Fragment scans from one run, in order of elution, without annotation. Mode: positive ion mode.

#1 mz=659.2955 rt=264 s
89.056 [24]  289.117 [48]  337.106 [148]
338.107 [36]  345.181 [999]  346.186 [108]

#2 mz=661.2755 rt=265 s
188.104 [70]  291.100 [67]  337.106 [549]
338.102 [129]  345.193 [65]  347.161 [999]
348.165 [228]  365.138 [67]  658.704 [95]
659.349 [59]

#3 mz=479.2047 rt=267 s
149.060 [97]  209.068 [66]  261.118 [48]
277.195 [49]  334.872 [56]  362.129 [77]
371.193 [49]  476.289 [51]  477.282 [74]
479.202 [999]

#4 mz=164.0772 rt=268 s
105.030 [999]  106.034 [103]  164.077 [314]

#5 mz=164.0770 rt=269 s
105.030 [999]  106.033 [106]  164.076 [319]

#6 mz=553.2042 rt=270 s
105.030 [16]  133.085 [27]  149.058 [275]
150.061 [18]  193.084 [115]  333.097 [33]
341.101 [15]  551.320 [63]  551.569 [27]
553.205 [999]

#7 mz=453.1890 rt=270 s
163.130 [11]  307.685 [5]  317.200 [9]
451.171 [8]  453.189 [999]

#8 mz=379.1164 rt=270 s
163.073 [822]  164.089 [76]  165.102 [66]
194.970 [64]  257.137 [64]  297.232 [80]
320.298 [66]  344.870 [64]  362.272 [56]
379.119 [999]

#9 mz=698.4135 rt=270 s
89.055 [37]  133.083 [72]  144.073 [46]
177.111 [57]  188.106 [36]  451.228 [35]
696.068 [60]  696.423 [146]  696.754 [110]
698.410 [999]

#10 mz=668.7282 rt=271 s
89.056 [41]  133.082 [93]  166.091 [33]
177.110 [61]  221.138 [37]  232.129 [36]
291.233 [34]  666.720 [77]  667.063 [135]
668.726 [999]

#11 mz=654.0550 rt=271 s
85.096 [45]  89.056 [132]  133.083 [143]
177.110 [157]  188.103 [44]  221.141 [57]
232.130 [60]  652.046 [143]  652.382 [187]
654.048 [999]

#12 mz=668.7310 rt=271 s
89.054 [79]  133.083 [175]  144.076 [70]
177.111 [95]  210.114 [83]  254.144 [48]
451.231 [48]  666.726 [124]  667.057 [196]
668.726 [999]

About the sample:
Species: Homo sapiens
Mass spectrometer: maXis
Clinical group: healthy
Material: skin
Study: DrugMetabolism
